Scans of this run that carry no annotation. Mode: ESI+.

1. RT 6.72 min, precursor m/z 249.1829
mz: [119.0027, 135.0588, 149.0934, 155.1044, 167.1121, 201.1081, 227.0845, 233.1940, 247.1041]
int: [100, 98, 57, 34, 87, 51, 79, 77, 38]

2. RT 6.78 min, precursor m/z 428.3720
mz: [127.0368, 144.0979, 215.9267, 245.1523, 252.2266, 267.2700, 268.2721, 271.1648, 271.7452, 286.2921, 311.2924, 312.1799, 312.3030, 314.3463, 319.2277, 347.1591, 363.2917, 377.3163, 385.1769, 386.1834, 391.1026, 399.2170, 403.2236, 421.2125, 426.2873, 426.3344, 426.7491, 428.3732]
int: [5, 7, 5, 5, 6, 7, 5, 5, 7, 5, 23, 4, 7, 5, 5, 5, 5, 6, 12, 5, 6, 6, 8, 5, 7, 5, 6, 100]

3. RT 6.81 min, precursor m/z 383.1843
mz: [131.0862, 142.9391, 157.0786, 165.0343, 188.9957, 192.8567, 234.1749, 252.1982, 253.1486, 263.2334, 271.1532, 278.2803, 285.7704, 287.1988, 294.1719, 295.1901, 299.9279, 313.2218, 315.1938, 316.2012, 317.1580, 317.2086, 318.8936, 319.3060, 320.0212, 341.2105, 349.0046, 351.7727, 355.2078, 357.1272, 363.3601, 364.3092, 367.2630, 381.2934, 381.3595, 383.1830]
int: [3, 6, 4, 5, 3, 3, 4, 6, 5, 3, 5, 3, 5, 4, 4, 4, 6, 4, 4, 3, 3, 4, 5, 3, 3, 9, 5, 5, 4, 5, 4, 4, 3, 5, 4, 100]

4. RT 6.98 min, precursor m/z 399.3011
mz: [80.0079, 108.9234, 123.1172, 145.1824, 183.1054, 198.8761, 206.2006, 207.1964, 209.8058, 225.2108, 241.1305, 256.2253, 262.8593, 283.2477, 285.1816, 286.1746, 293.8344, 297.1736, 303.2982, 315.7244, 317.1866, 320.2210, 338.3751, 339.2648, 340.2649, 340.9280, 354.3122, 379.7331, 380.3461, 388.0782, 393.1249, 394.2701, 397.2101, 397.2840, 399.3068]
int: [4, 4, 5, 3, 3, 4, 5, 3, 3, 4, 4, 4, 3, 3, 11, 3, 3, 4, 5, 4, 3, 3, 3, 21, 16, 2, 5, 3, 3, 3, 5, 2, 6, 10, 100]

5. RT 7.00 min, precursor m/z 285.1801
mz: [100.8890, 110.8701, 142.0247, 147.9728, 150.8777, 219.2651, 223.2082, 225.9941, 239.2398, 242.1113, 242.2538, 243.2275, 246.8540, 258.7837, 267.1555, 283.2229, 285.1797]
int: [8, 6, 8, 7, 7, 7, 8, 7, 4, 8, 9, 7, 6, 7, 8, 3, 100]

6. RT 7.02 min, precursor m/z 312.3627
mz: [111.1175, 119.0917, 139.1129, 149.1275, 179.9569, 194.8883, 209.0052, 233.0709, 235.1996, 254.9558, 256.2668, 271.1783, 278.1379, 282.1554, 289.6836, 295.2454, 306.2448, 310.1335, 312.3630]
int: [6, 11, 7, 5, 5, 6, 5, 5, 5, 5, 5, 6, 5, 4, 7, 6, 7, 4, 100]

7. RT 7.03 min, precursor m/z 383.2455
mz: [89.8912, 107.0713, 108.0776, 125.0906, 158.9627, 172.1407, 187.0331, 195.1051, 215.0242, 264.2228, 271.7292, 274.1756, 285.1814, 286.1781, 293.0094, 303.2637, 303.2949, 317.1902, 340.2633, 346.3109, 360.2411, 381.2650, 381.3141]
int: [17, 100, 17, 19, 17, 17, 20, 25, 17, 13, 24, 22, 16, 18, 19, 26, 14, 21, 19, 11, 14, 21, 17]

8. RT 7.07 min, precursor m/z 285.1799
mz: [136.1220, 150.1378, 194.8298, 200.1721, 203.1652, 206.9872, 212.1909, 223.1100, 224.2159, 230.2173, 234.9676, 237.1448, 242.1236, 243.2274, 251.1281, 254.1587, 260.1204, 273.8856, 275.9878, 283.1591, 285.1783]
int: [4, 6, 5, 4, 5, 3, 3, 5, 5, 4, 3, 4, 5, 5, 2, 5, 3, 3, 7, 5, 100]

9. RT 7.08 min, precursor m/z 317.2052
mz: [105.0349, 111.1153, 148.1180, 169.1249, 199.7752, 225.2283, 227.2344, 229.2309, 233.1862, 244.2403, 245.1151, 257.1915, 275.1981, 276.2060, 297.1770, 298.2794, 299.1462, 299.1894, 299.2548, 299.7110, 300.2522, 302.1208, 305.8303, 306.3561, 312.3631, 314.9857, 315.2718, 317.2049]
int: [9, 10, 13, 10, 14, 12, 11, 3, 4, 13, 11, 12, 10, 15, 13, 11, 12, 9, 16, 3, 9, 7, 10, 4, 5, 15, 8, 100]

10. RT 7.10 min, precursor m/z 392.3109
mz: [149.0180, 205.2100, 207.1562, 207.2255, 207.9791, 222.1470, 236.1650, 250.1858, 252.9543, 253.0430, 262.1757, 263.1819, 264.8660, 332.2631, 335.2447, 349.1535, 353.1741, 371.3135, 373.6990, 374.2973, 375.3013, 387.7644]
int: [53, 19, 38, 26, 14, 58, 42, 34, 5, 43, 100, 36, 21, 40, 25, 31, 29, 43, 5, 42, 44, 20]

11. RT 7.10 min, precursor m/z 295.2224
mz: [121.1004, 136.8357, 141.1129, 143.0416, 155.1043, 158.9681, 217.2038, 219.2059, 226.9521, 235.2544, 243.2087, 257.1883, 277.2124, 285.1757, 293.1421, 293.2034, 295.2238]
int: [18, 21, 18, 11, 21, 20, 14, 15, 17, 21, 17, 19, 16, 14, 17, 17, 100]

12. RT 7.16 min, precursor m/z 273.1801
mz: [101.0610, 104.0764, 109.1062, 117.0932, 123.1128, 125.0905, 125.1684, 131.1111, 138.1333, 141.9583, 142.8656, 153.1524, 176.0086, 186.9520, 199.7696, 212.2192, 213.2194, 214.8520, 224.8584, 229.2188, 229.2399, 230.2207, 231.2199, 247.2223, 248.2322, 255.9386, 273.1796]
int: [4, 5, 3, 4, 4, 4, 3, 4, 4, 4, 3, 4, 2, 3, 2, 11, 4, 3, 1, 11, 4, 19, 3, 4, 10, 4, 100]

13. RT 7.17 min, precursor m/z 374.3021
mz: [132.1664, 146.9818, 156.1347, 156.1820, 184.9409, 191.1223, 203.1070, 221.1108, 241.9038, 252.7328, 258.1564, 270.2155, 295.2640, 305.8268, 307.8140, 326.1532, 332.2378, 338.1884, 342.6647, 346.0922, 368.6797, 372.2418, 372.3767, 374.3035]
int: [2, 2, 3, 2, 2, 3, 2, 2, 2, 2, 2, 3, 3, 2, 3, 2, 2, 2, 2, 2, 2, 2, 2, 100]

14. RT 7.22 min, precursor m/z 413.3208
mz: [144.8708, 229.1766, 237.8932, 266.2582, 295.2601, 301.1944, 335.1900, 343.1954, 344.0292, 344.2249, 370.3707, 373.3105, 379.2522, 387.6978, 398.1881, 411.1961, 411.2284, 411.2837, 411.3226, 413.3253]
int: [18, 3, 3, 35, 20, 22, 25, 18, 26, 24, 20, 16, 26, 4, 18, 21, 20, 46, 21, 100]

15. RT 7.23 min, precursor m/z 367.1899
mz: [107.9265, 115.9674, 142.9393, 147.0276, 164.1000, 176.0270, 183.1184, 254.0857, 302.7612, 303.1595, 306.9590, 321.1695, 325.2193, 328.2376, 334.6838, 340.6781, 341.1815, 360.9553, 364.0132, 365.1240, 365.1645, 365.2684, 365.3587, 365.4462, 365.6897, 367.1883]
int: [18, 9, 10, 10, 12, 12, 8, 10, 8, 16, 5, 11, 14, 12, 13, 5, 10, 7, 12, 29, 16, 65, 7, 7, 5, 100]

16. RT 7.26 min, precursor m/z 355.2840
mz: [84.0325, 87.0903, 93.8821, 99.0581, 105.0654, 111.0796, 111.1174, 113.0750, 149.0131, 169.8555, 210.1085, 212.2053, 214.2047, 215.7981, 218.9202, 233.9040, 236.1741, 245.2303, 263.2367, 287.1922, 320.2528, 322.9583, 329.1793, 331.2996, 332.2980, 332.8583, 333.3015, 335.2810, 336.2913, 337.3213, 346.2624, 348.9118, 353.2709, 353.3236, 353.3536, 355.2812]
int: [4, 4, 3, 5, 5, 8, 6, 6, 5, 3, 5, 6, 4, 4, 4, 5, 8, 5, 5, 4, 6, 6, 6, 5, 9, 6, 9, 4, 5, 4, 5, 8, 10, 5, 5, 100]

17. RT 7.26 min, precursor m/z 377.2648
mz: [121.1026, 128.9553, 141.0372, 158.9626, 163.1605, 195.1216, 276.0736, 295.2585, 310.9961, 311.2051, 340.2189, 375.1277, 375.1855, 375.2511, 375.2781, 375.3099, 377.2625]
int: [32, 26, 26, 41, 28, 19, 23, 20, 20, 33, 22, 13, 25, 17, 31, 21, 100]

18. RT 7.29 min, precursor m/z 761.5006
mz: [104.9900, 226.9519, 249.1197, 251.8034, 256.3112, 263.0915, 301.2047, 353.2601, 362.1889, 381.0215, 383.2158, 404.8280, 418.2362, 430.9120, 439.3398, 447.9292, 449.1178, 457.3591, 457.3974, 487.8192, 531.3127, 537.3210, 547.3417, 559.1432, 559.2979, 570.1103, 621.0354, 622.1072, 627.2608, 677.6884, 680.3645, 692.4880, 755.5155, 759.4612, 759.5076, 761.5013]
int: [8, 9, 8, 8, 8, 7, 9, 14, 8, 7, 7, 7, 9, 7, 9, 7, 8, 11, 7, 7, 10, 11, 9, 7, 10, 7, 9, 7, 15, 9, 8, 9, 7, 7, 7, 100]

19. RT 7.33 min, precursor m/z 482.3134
mz: [135.0027, 192.1196, 195.1189, 242.2599, 283.1892, 309.1423, 355.2906, 395.2586, 400.8814, 415.2095, 441.2443, 467.8081, 473.3127, 479.3026, 479.3375, 480.3402, 482.3138]
int: [9, 13, 9, 11, 9, 9, 8, 8, 11, 7, 8, 16, 10, 9, 13, 11, 100]

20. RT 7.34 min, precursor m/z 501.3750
mz: [136.1150, 175.0382, 226.9494, 245.1151, 258.1659, 262.2239, 263.1201, 273.0627, 293.1797, 295.6966, 313.2184, 357.2064, 363.6601, 367.1812, 421.4131, 421.4908, 427.2841, 436.1721, 446.5488, 466.1694, 466.4058, 470.8824, 498.1111, 498.3590, 499.3531, 499.3820, 499.4401, 501.3728]
int: [10, 9, 9, 11, 9, 12, 8, 11, 13, 11, 12, 7, 11, 16, 13, 8, 7, 9, 9, 10, 7, 12, 6, 28, 21, 11, 9, 100]

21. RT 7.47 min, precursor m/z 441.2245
mz: [127.1132, 129.0526, 135.1161, 142.9370, 152.1000, 175.0409, 179.1382, 217.2744, 228.1895, 250.1577, 289.2569, 303.2775, 321.2333, 331.0817, 332.3033, 343.3217, 355.2532, 365.8421, 371.1642, 387.1183, 395.2548, 402.2336, 407.9619, 413.0752, 413.5041, 414.8975, 417.3822, 438.2770, 438.3770, 439.2692, 439.3211, 439.3735, 441.2272]
int: [18, 15, 13, 30, 12, 13, 7, 10, 7, 16, 14, 7, 14, 12, 14, 5, 11, 14, 12, 3, 21, 7, 9, 4, 10, 6, 5, 11, 8, 15, 38, 12, 100]

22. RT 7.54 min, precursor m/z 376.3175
mz: [181.0398, 247.2386, 257.2362, 274.1887, 281.0898, 283.2662, 287.1889, 319.2031, 325.7004, 328.3963, 339.2249, 339.2872, 340.2851, 345.1783, 358.2793, 369.7122, 372.4074, 373.3567, 376.3211]
int: [1, 1, 4, 4, 4, 2, 6, 6, 8, 7, 6, 6, 2, 6, 5, 7, 3, 4, 100]

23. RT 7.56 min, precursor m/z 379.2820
mz: [96.8891, 108.0361, 124.9858, 162.0615, 224.7927, 245.0838, 257.2456, 260.0592, 269.9929, 311.1435, 330.3322, 339.2394, 366.9199, 374.0491, 375.8715, 376.1653, 376.3162, 377.1619, 377.2353, 377.3186, 379.2838]
int: [9, 3, 6, 5, 10, 8, 6, 3, 6, 2, 4, 6, 8, 3, 6, 4, 26, 6, 5, 34, 100]

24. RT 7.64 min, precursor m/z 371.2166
mz: [197.2208, 213.8846, 217.1951, 276.0937, 295.6830, 299.1979, 301.2129, 302.2040, 313.2115, 316.6765, 325.1947, 328.1548, 345.1340, 351.2059, 368.8327, 369.2189, 369.2971, 371.2159]
int: [33, 22, 13, 29, 21, 30, 24, 6, 27, 26, 29, 33, 29, 23, 16, 25, 100, 33]

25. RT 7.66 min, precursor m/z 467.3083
mz: [204.1934, 257.2776, 257.9580, 284.7789, 299.1667, 302.7610, 312.3489, 315.7313, 329.6814, 353.2414, 381.3480, 385.2992, 407.3155, 410.1191, 434.8874, 434.9414, 443.0605, 456.8187, 457.3207, 464.3061, 465.1600, 465.3746, 465.4090, 467.3056]
int: [6, 6, 3, 3, 5, 3, 4, 8, 5, 5, 4, 3, 5, 3, 3, 3, 3, 3, 5, 3, 3, 3, 5, 100]

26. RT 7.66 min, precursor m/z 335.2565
mz: [152.9898, 224.0056, 237.1876, 259.7641, 289.1585, 291.2199, 319.1994, 322.2184, 333.2577, 333.2704, 335.2555]
int: [17, 12, 12, 16, 16, 16, 10, 7, 13, 11, 100]

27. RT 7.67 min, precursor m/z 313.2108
mz: [113.9869, 125.1305, 182.1716, 195.1716, 221.2291, 234.2298, 238.8027, 251.8318, 252.2331, 267.2431, 268.2364, 268.8252, 270.2556, 311.1330, 311.2400, 313.2082]
int: [12, 13, 14, 9, 9, 13, 8, 9, 9, 7, 8, 3, 15, 11, 8, 100]

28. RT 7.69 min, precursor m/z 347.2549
mz: [118.0037, 193.8474, 251.2003, 289.8898, 295.1045, 300.1967, 344.0879, 345.2365, 347.2551]
int: [6, 23, 7, 23, 10, 8, 19, 23, 100]

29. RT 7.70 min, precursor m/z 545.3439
mz: [123.0415, 137.0918, 149.0543, 162.0994, 193.1110, 217.1157, 233.1313, 237.2426, 241.1241, 244.1841, 261.1354, 277.2652, 279.2007, 311.1539, 312.1588, 374.2337, 401.0364, 401.7701, 407.2750, 407.9694, 411.2321, 413.1757, 421.6824, 431.2548, 450.2698, 484.6722, 485.2464, 525.4792, 527.3789, 540.7818, 542.3983, 543.2004, 543.3303, 543.3804, 543.6125, 545.3368]
int: [51, 20, 21, 23, 17, 18, 20, 25, 24, 19, 29, 17, 20, 18, 14, 21, 32, 26, 21, 17, 15, 15, 26, 28, 22, 19, 21, 25, 18, 21, 26, 20, 26, 37, 15, 100]

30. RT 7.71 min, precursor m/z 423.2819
mz: [119.0894, 124.1217, 209.9036, 271.1943, 303.2424, 313.2127, 313.2604, 314.2157, 316.1450, 359.2138, 365.3012, 381.1845, 385.0177, 388.2189, 412.7753, 420.3144, 420.4612, 421.2452, 421.2771, 421.3380, 423.2789]
int: [21, 27, 18, 13, 14, 51, 17, 9, 5, 10, 16, 12, 16, 18, 19, 19, 6, 13, 19, 19, 100]

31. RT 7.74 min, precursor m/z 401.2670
mz: [75.0301, 103.9607, 130.9725, 243.0722, 296.1829, 333.2835, 364.2336, 365.3930, 382.4061, 383.3992, 383.4265, 398.2717, 399.2041, 399.2925, 401.2703]
int: [14, 22, 23, 25, 20, 27, 19, 14, 25, 23, 15, 20, 57, 23, 100]

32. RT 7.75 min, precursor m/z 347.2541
mz: [163.1098, 195.1163, 211.9737, 229.0684, 249.1169, 250.0508, 278.8954, 289.8701, 343.9360, 344.8940, 345.2266, 345.2711, 347.2563]
int: [12, 11, 10, 11, 9, 10, 7, 9, 8, 4, 20, 7, 100]

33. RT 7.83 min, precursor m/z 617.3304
mz: [131.0068, 141.1652, 142.9300, 177.1117, 196.0656, 239.0954, 297.2255, 300.9843, 309.1288, 317.2616, 339.0826, 343.2624, 343.3251, 395.7343, 418.2819, 420.5033, 427.3466, 449.3086, 493.3615, 494.1001, 497.3772, 537.4355, 538.4367, 547.4034, 571.4572, 584.3224, 584.3691, 594.4985, 601.5342, 610.7933, 613.9249, 614.8622, 615.3879, 615.4460, 615.4901, 617.3285]
int: [8, 7, 8, 7, 8, 9, 7, 8, 8, 8, 9, 7, 7, 10, 7, 8, 9, 10, 9, 7, 23, 11, 23, 7, 8, 7, 11, 10, 12, 8, 11, 8, 7, 17, 7, 100]

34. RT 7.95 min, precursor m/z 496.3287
mz: [179.1196, 199.0924, 223.1280, 226.9540, 243.1282, 248.1346, 265.1457, 276.1666, 285.1791, 302.8134, 313.2896, 314.2657, 321.1514, 322.7906, 327.2326, 329.6782, 362.9245, 382.2040, 395.2510, 423.2763, 439.3278, 455.2509, 482.3405, 485.3481, 489.9453, 493.2152, 493.3542, 494.3257, 496.3342]
int: [12, 18, 11, 14, 22, 11, 8, 12, 15, 11, 10, 16, 12, 9, 16, 16, 18, 9, 9, 9, 9, 9, 7, 13, 11, 9, 20, 11, 100]

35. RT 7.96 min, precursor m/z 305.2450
mz: [191.8576, 303.1283, 303.1595, 303.2427, 305.2443]
int: [24, 42, 32, 32, 100]

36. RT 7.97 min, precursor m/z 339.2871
mz: [111.1174, 204.1479, 219.0410, 219.9108, 230.0844, 253.1095, 255.2958, 261.0906, 266.9829, 273.1844, 289.0807, 301.2047, 321.1939, 337.1003, 337.2044, 339.2843]
int: [22, 11, 24, 14, 18, 20, 28, 23, 10, 24, 4, 27, 21, 45, 18, 100]

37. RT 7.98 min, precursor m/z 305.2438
mz: [236.1467, 303.1766, 305.2460]
int: [25, 37, 100]

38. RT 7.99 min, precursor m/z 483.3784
mz: [101.0590, 209.9875, 279.1578, 313.1516, 328.2413, 331.0708, 337.2630, 339.2067, 352.7816, 373.2376, 386.0069, 410.1274, 417.2886, 427.3254, 436.2667, 444.4401, 452.2978, 455.7816, 464.3407, 477.0048, 480.1833, 480.3468, 480.9905, 481.2480, 481.3044, 481.3628, 481.4166, 481.8035, 483.3788]
int: [8, 8, 8, 8, 8, 3, 7, 7, 8, 5, 3, 8, 8, 9, 3, 4, 11, 7, 6, 3, 8, 11, 3, 6, 20, 70, 7, 8, 100]

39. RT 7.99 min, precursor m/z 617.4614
mz: [131.0157, 135.0027, 199.1147, 233.1468, 288.1443, 296.2891, 299.1910, 302.6781, 315.2295, 322.2471, 327.2230, 347.2633, 360.2108, 362.8409, 383.2745, 419.8661, 431.2842, 458.2152, 515.1924, 541.4213, 547.3467, 551.3491, 552.4011, 553.5150, 613.4654, 613.8749, 614.4221, 615.3894, 615.4437, 617.4554]
int: [15, 11, 23, 19, 17, 17, 17, 13, 28, 19, 26, 15, 18, 19, 21, 17, 22, 33, 23, 17, 17, 23, 14, 14, 18, 35, 27, 16, 18, 100]

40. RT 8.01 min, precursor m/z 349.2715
mz: [127.0481, 210.7553, 219.1794, 275.8257, 283.7287, 295.0877, 307.2485, 332.9710, 333.2725, 334.2979, 343.6675, 343.8114, 345.1487, 345.2189, 345.2744, 346.6980, 347.0555, 347.1334, 347.1687, 347.1785, 347.2451, 349.2709]
int: [5, 3, 7, 7, 7, 3, 13, 1, 9, 1, 1, 6, 4, 3, 3, 2, 7, 7, 7, 9, 7, 100]

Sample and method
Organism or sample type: Homo sapiens
MS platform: maXis
Preparation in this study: Skin swabs extracted in 50% ethanol, analysed by LC-MS/MS on a Bruker maXis qTOF.
Time: day 5
Material: facial skin swab
Project: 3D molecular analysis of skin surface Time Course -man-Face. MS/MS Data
